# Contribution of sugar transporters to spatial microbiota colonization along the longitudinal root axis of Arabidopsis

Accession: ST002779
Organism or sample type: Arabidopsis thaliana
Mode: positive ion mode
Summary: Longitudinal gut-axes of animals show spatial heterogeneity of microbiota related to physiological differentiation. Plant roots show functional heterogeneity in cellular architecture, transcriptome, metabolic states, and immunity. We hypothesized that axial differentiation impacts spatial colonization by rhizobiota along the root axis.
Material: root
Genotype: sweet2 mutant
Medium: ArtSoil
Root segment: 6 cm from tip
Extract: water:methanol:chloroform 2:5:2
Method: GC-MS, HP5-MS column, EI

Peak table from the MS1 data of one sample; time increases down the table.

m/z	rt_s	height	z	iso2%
272.1	888	1.4e3	-	-
188.0	889	4.2e3	-	-
273.1	889	2.8e3	-	-
406.1	889	1.8e3	1	22
154.0	889	2.4e3	-	-
258.0	889	1.4e3	-	-
303.1	889	5.7e3	-	-
110.0	890	2.6e3	-	-
145.0	892	2.6e3	-	-
299.2	893	5.8e3	-	-
132.0	893	3.5e3	-	-
294.1	894	1.7e3	-	-
249.0	894	1.4e3	-	-
293.1	894	3.9e3	-	-
324.1	894	2.5e3	1	-
210.0	894	1.6e3	-	-
156.0	894	1.4e3	-	-
131.0	894	1.1e4	-	-
234.1	894	5.3e3	-	-
116.0	894	2.9e3	-	-
96.0	894	2.3e3	-	-
144.0	894	1.7e3	-	-
100.0	894	7.2e3	-	-
190.0	894	7.0e3	-	-
177.0	894	5.1e3	-	-
203.0	894	4.5e3	-	-
172.0	894	4.4e3	-	-
175.0	894	3.6e3	1	-
102.1	894	3.4e3	-	-
186.1	894	3.4e3	-	-
273.1	894	2.5e3	-	-
332.1	894	2.3e3	-	-
216.1	894	2.2e3	-	-
365.1	894	1.7e3	-	-
262.0	894	1.6e3	-	-
187.0	894	1.6e3	-	-
228.0	894	1.4e3	-	-
191.1	894	1.2e4	1	15
291.1	894	1.1e4	-	-
305.1	894	1.0e4	-	-
219.1	894	9.6e3	-	-
230.1	894	8.6e3	-	-
235.1	894	7.8e3	-	-
130.0	894	7.7e3	-	-
221.0	894	6.0e3	1	17
143.0	894	5.7e3	-	-
231.1	894	5.7e3	-	-
163.0	894	5.7e3	1	-
214.1	894	5.2e3	-	-
268.1	894	4.8e3	-	-
306.1	894	4.8e3	-	-
278.1	894	4.1e3	-	-
292.1	894	3.8e3	-	-
376.2	894	3.8e3	1	17
274.1	894	3.8e3	-	-
83.0	894	3.5e3	-	-
300.1	894	3.5e3	1	-
243.1	894	3.3e3	-	-
169.0	894	3.1e3	-	-
244.1	894	3.0e3	-	-
269.1	894	2.9e3	-	-
173.0	894	2.8e3	-	-
215.0	894	2.5e3	-	-
236.0	894	2.5e3	-	-
232.1	894	2.4e3	-	-
279.1	894	2.1e3	-	-
188.0	894	2.1e3	-	-
113.0	894	1.9e3	-	-
259.0	894	1.8e3	-	-
174.0	894	1.7e3	-	-
114.0	894	1.7e3	-	-
88.0	894	1.6e3	-	-
178.0	894	1.6e3	-	-
304.1	894	1.6e3	-	-
270.0	894	1.6e3	-	-
142.0	894	1.5e3	-	-
342.0	894	1.4e3	-	-
364.1	894	1.3e3	-	-
151.0	894	1.3e3	-	-
277.1	895	1.2e4	-	-
101.0	895	5.3e3	-	-
242.1	895	3.3e3	-	-
337.1	895	3.2e3	1	17
344.1	895	2.8e3	1	28
246.1	895	2.8e3	-	-
302.1	895	2.4e3	-	-
247.1	895	2.3e3	-	-
275.1	895	2.1e3	-	-
333.1	895	1.7e3	-	-
331.1	895	1.7e3	-	-
347.1	895	1.4e3	-	-
202.1	895	4.0e3	-	-
265.0	895	1.4e3	-	-
328.1	895	2.0e3	1	-
280.1	897	2.9e3	-	-
220.0	897	2.2e3	-	-
179.0	897	2.1e3	-	-
390.1	898	1.8e3	1	21
245.1	898	3.4e3	-	-
299.2	898	2.6e3	-	-
